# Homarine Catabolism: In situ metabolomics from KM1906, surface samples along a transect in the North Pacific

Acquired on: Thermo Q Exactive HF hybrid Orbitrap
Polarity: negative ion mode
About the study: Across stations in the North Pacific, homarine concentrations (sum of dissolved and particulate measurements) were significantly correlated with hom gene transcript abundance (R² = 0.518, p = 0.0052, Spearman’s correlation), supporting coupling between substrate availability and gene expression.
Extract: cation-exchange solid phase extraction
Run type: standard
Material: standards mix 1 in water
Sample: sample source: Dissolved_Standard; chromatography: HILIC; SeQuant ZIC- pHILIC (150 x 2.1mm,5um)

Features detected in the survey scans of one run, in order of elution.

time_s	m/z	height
604	93.044	6.2e4
605	258.921	7.0e4
606	166.022	7.6e4
606	177.040	5.5e4
607	61.001	3.0e5
607	231.160	6.3e4
608	174.954	1.4e5
608	105.045	1.4e5
608	123.055	9.5e4
608	185.081	7.1e4
608	118.040	6.9e4
609	141.000	2.1e5
610	112.039	5.9e4
610	61.036	5.6e4
610	188.939	1.3e5
610	215.128	7.6e4
611	285.244	1.1e5
611	78.966	8.2e4
611	160.061	6.7e4
611	278.930	6.4e4
612	162.959	1.5e5
612	228.932	1.4e5
612	257.212	1.2e5
612	155.107	6.9e4
612	184.937	6.8e4
612	167.057	5.3e4
613	98.024	3.1e5
613	315.025	7.2e4
613	214.189	6.2e4
614	61.017	1.7e5
614	146.985	1.3e5
614	194.939	8.8e4
614	155.946	8.3e4
614	199.097	5.9e4
614	212.236	5.9e4
615	173.957	2.1e5
615	212.958	1.0e5
615	192.911	6.6e4
615	211.911	6.4e4
616	100.039	1.6e5
616	80.011	1.4e5
616	112.984	1.0e5
616	310.902	5.3e4
617	107.035	3.9e5
617	132.056	3.3e5
617	232.924	2.4e5
617	114.019	1.5e5
617	121.051	1.3e5
617	130.040	8.5e4
617	78.966	8.5e4
617	217.033	5.6e4
618	91.029	2.5e5
618	82.040	1.7e5
618	92.024	1.7e5
618	65.013	1.5e5
618	136.051	1.5e5
618	82.029	1.5e5
618	150.066	1.4e5
618	134.035	1.1e5
618	148.051	1.1e5
618	81.045	1.0e5
618	95.024	8.8e4
618	110.035	8.3e4
618	107.024	6.7e4
618	141.091	6.5e4
618	219.175	5.3e4
620	282.252	6.3e4
621	212.132	1.1e5
621	112.998	5.2e4
622	406.902	6.4e4
622	93.017	5.5e4
622	196.903	6.5e4
622	113.023	6.0e4
622	205.867	5.7e4
623	273.883	7.2e4
624	118.926	5.7e4
625	339.904	2.2e5
625	99.925	1.6e5
625	346.872	8.3e4
625	156.943	7.8e4
625	80.916	5.6e4
627	560.875	1.1e5
627	297.243	5.7e4
629	83.024	3.5e5
629	130.050	2.1e5
629	129.055	1.8e5
629	68.013	1.6e5
629	123.055	8.8e4
630	346.013	1.0e5
630	196.866	8.9e4
630	99.008	7.7e4
630	206.163	6.9e4
631	224.075	1.2e5
632	94.992	1.0e5
632	227.057	8.8e4
632	215.083	8.2e4
632	262.031	6.9e4
632	116.079	6.6e4
632	146.045	5.4e4
633	377.002	1.1e5
633	299.025	7.1e4
633	199.007	7.0e4
634	280.041	9.5e4
634	155.107	7.0e4
634	227.129	6.1e4
634	112.998	5.5e4
635	227.034	1.0e5
635	573.141	6.4e4
635	240.049	4.4e5
635	272.883	2.0e5
635	195.905	2.0e5
635	459.123	9.6e4
635	61.017	6.1e4
635	170.045	6.1e4
635	185.118	6.0e4
635	151.039	5.9e4
635	113.023	5.6e4
636	143.555	3.9e5
636	65.013	2.1e5
636	163.061	2.1e5
636	81.045	1.4e5
636	200.056	1.2e5
636	148.051	1.2e5
636	529.176	1.2e5
636	133.051	8.9e4
636	317.992	8.8e4
636	551.158	6.8e4
636	599.229	6.8e4
636	94.029	5.8e4
637	205.071	3.5e5
637	158.016	6.1e4
638	123.901	4.6e5
638	332.084	1.4e5
638	194.868	9.7e4
638	201.040	7.8e4
638	270.110	5.8e4
639	217.071	1.4e5
639	354.066	6.5e4
640	203.056	1.8e5
641	132.056	4.4e5
641	171.066	2.9e5
641	130.040	2.2e5
641	118.040	1.8e5
641	121.051	1.8e5
641	134.035	1.6e5
641	120.056	1.6e5
641	105.045	1.4e5
641	294.129	1.2e5
641	185.081	8.1e4
641	215.056	6.3e4
642	121.028	4.1e5
642	313.931	1.1e5
642	227.030	8.9e4
642	126.904	8.7e4
642	190.080	7.3e4
642	177.077	7.2e4
642	233.103	5.7e4
643	186.078	8.9e4
643	122.035	7.6e4
644	61.001	2.2e5
644	95.975	1.4e5
644	304.016	1.1e5
644	193.035	8.3e4
644	199.097	7.0e4
644	135.044	6.7e4
644	336.899	6.4e4
645	83.024	4.3e5
645	141.000	2.3e5
645	347.011	2.2e5
645	110.035	1.2e5
645	212.017	1.1e5
645	107.024	9.3e4
646	125.899	2.1e5
646	172.967	7.0e4
646	113.023	6.1e4
647	127.039	6.8e4
649	219.087	1.5e5
649	184.937	7.9e4
650	337.906	4.9e5
650	115.039	2.4e5
650	212.132	1.0e5
650	131.053	1.0e5
650	164.035	9.5e4
650	205.867	6.6e4
650	169.123	6.4e4
651	239.140	8.1e4
651	176.064	6.7e4
651	103.003	6.1e4
651	169.086	5.7e4
652	195.027	1.3e5
652	341.097	7.7e4
652	141.091	7.1e4
653	137.023	3.3e5
653	155.034	1.9e5
653	231.124	8.1e4
653	327.081	6.1e4
654	96.976	2.6e5
654	114.019	2.2e5
654	305.011	1.9e5
654	347.099	1.0e5
655	143.034	2.5e5
655	132.049	9.2e4
655	151.069	6.9e4
655	148.112	5.4e4
655	145.050	2.3e5
655	111.044	2.2e5
655	146.064	2.0e5
655	167.043	1.9e5
655	153.027	1.2e5
656	319.027	2.4e5
656	298.113	5.5e4
657	347.044	9.4e4
657	299.097	8.9e4
657	72.008	7.1e4
658	65.997	8.2e4
658	81.045	8.0e4
659	132.056	4.2e5
659	109.040	3.9e5
659	91.029	2.5e5
659	130.040	1.3e5
659	99.044	1.3e5
659	92.024	1.2e5
659	150.066	1.2e5
659	136.051	1.1e5
659	123.055	1.1e5
659	186.078	9.9e4
659	292.016	8.9e4
659	116.034	7.2e4
659	186.158	7.1e4
659	133.050	6.8e4
659	284.098	6.2e4
660	228.081	4.5e5
660	130.061	3.9e5
660	113.035	2.4e5
660	65.013	1.0e5
660	107.024	7.8e4
660	313.275	6.7e4
660	177.077	5.8e4
661	61.001	2.2e5
661	127.050	2.1e5
661	82.029	1.2e5
661	105.045	1.1e5
661	135.035	6.1e4
662	187.061	1.9e5
662	127.075	1.5e5
662	120.056	1.3e5
663	196.054	2.0e5
663	155.107	8.2e4
663	152.043	8.1e4
663	229.085	6.3e4
664	114.019	2.0e5
664	127.013	6.6e4
664	185.118	5.5e4
664	63.961	5.4e4
664	155.065	5.3e4
665	96.976	2.5e5
665	131.034	1.7e5
665	299.025	8.0e4
665	152.995	5.9e4
666	221.999	2.3e5
666	205.867	5.4e4
667	197.021	3.6e5
667	61.001	3.0e5
667	192.988	1.2e5
667	169.007	9.7e4
667	387.165	6.3e4
667	102.063	5.9e4
667	205.035	5.8e4
667	116.079	5.6e4
668	256.096	4.0e5
668	263.097	1.9e5
668	226.048	8.7e4
668	239.945	7.2e4
669	96.976	2.6e5
669	249.977	1.4e5
669	361.074	6.6e4
669	93.017	6.3e4
670	343.064	3.8e5
670	282.252	6.2e4
671	123.901	3.2e5
671	383.056	1.8e5
672	118.926	5.8e4
672	367.082	5.7e4
673	339.980	9.9e4
673	186.158	7.6e4
673	166.014	3.1e5
673	61.001	1.5e5
673	148.051	1.0e5
673	61.017	8.2e4
673	221.972	7.9e4
673	146.985	6.6e4
673	249.934	5.5e4
675	123.901	3.0e5
675	65.013	1.1e5
675	82.029	1.1e5
675	123.027	8.7e4
675	175.024	5.6e4
676	96.976	2.4e5
676	245.939	1.1e5
676	144.975	5.6e4
677	149.045	7.6e4
677	121.016	7.1e4
677	194.868	5.9e4
677	130.040	5.5e4
677	72.008	5.3e4
678	187.996	1.6e5
678	273.883	7.0e4
679	177.033	7.3e4
681	278.000	7.2e4
682	138.940	9.7e4
682	188.939	8.3e4
682	146.024	8.0e4
682	196.866	6.1e4
682	162.048	1.1e5
682	397.024	8.6e4
682	232.020	6.4e4
682	439.999	5.5e4
683	100.003	5.9e4
684	375.042	2.4e5
684	560.876	1.1e5
684	143.045	7.9e4
684	228.871	6.4e4
684	228.932	5.7e4
685	132.056	4.9e5
685	91.029	3.6e5
685	176.025	2.7e5
685	121.051	2.3e5
685	120.056	2.1e5
685	118.040	2.1e5
685	105.045	1.8e5
685	157.050	1.8e5
685	133.051	1.5e5
685	147.066	1.4e5
685	123.055	1.2e5
685	186.933	6.8e4
685	241.996	5.8e4
685	145.013	5.5e4
685	144.975	5.3e4
686	287.982	2.4e5
686	148.051	1.6e5
686	336.899	7.8e4
687	123.901	3.6e5
687	96.976	2.5e5
687	148.112	8.2e4
687	100.076	7.3e4
687	362.022	7.2e4
687	215.082	5.4e4
688	210.038	2.0e5
688	65.013	1.4e5
688	107.024	9.9e4
688	177.077	8.2e4
688	258.921	5.8e4
689	170.045	4.0e5
689	355.055	2.5e5
689	313.811	8.1e4
690	190.060	1.8e5
692	61.001	2.9e5
692	117.055	1.5e5
692	328.059	1.3e5
692	166.022	9.4e4
692	185.118	7.3e4
692	89.023	2.2e5
692	359.068	7.1e4
693	530.172	1.8e5
693	377.002	1.0e5
693	167.851	1.0e5
694	105.045	1.4e5
694	136.051	1.4e5
694	81.045	1.1e5
694	130.040	1.1e5
694	80.916	1.0e5
694	315.808	9.5e4
694	227.033	8.9e4
694	137.035	7.8e4
694	94.029	7.4e4
694	93.008	6.8e4
695	308.072	1.2e5
696	83.024	4.0e5
696	109.040	3.9e5
696	82.040	1.5e5
696	152.534	1.1e5
696	122.035	1.1e5
696	527.054	1.0e5
696	366.990	5.5e4
696	205.035	5.4e4
697	123.901	4.1e5
697	363.091	3.1e5
697	169.849	1.6e5
697	453.102	1.1e5
697	321.088	1.0e5
697	347.117	9.0e4
697	537.168	8.8e4
697	65.997	8.5e4
697	385.073	7.4e4
697	100.003	7.3e4
697	72.008	6.7e4
697	192.911	6.4e4
697	208.020	6.3e4
697	217.144	6.0e4
698	404.105	3.4e5
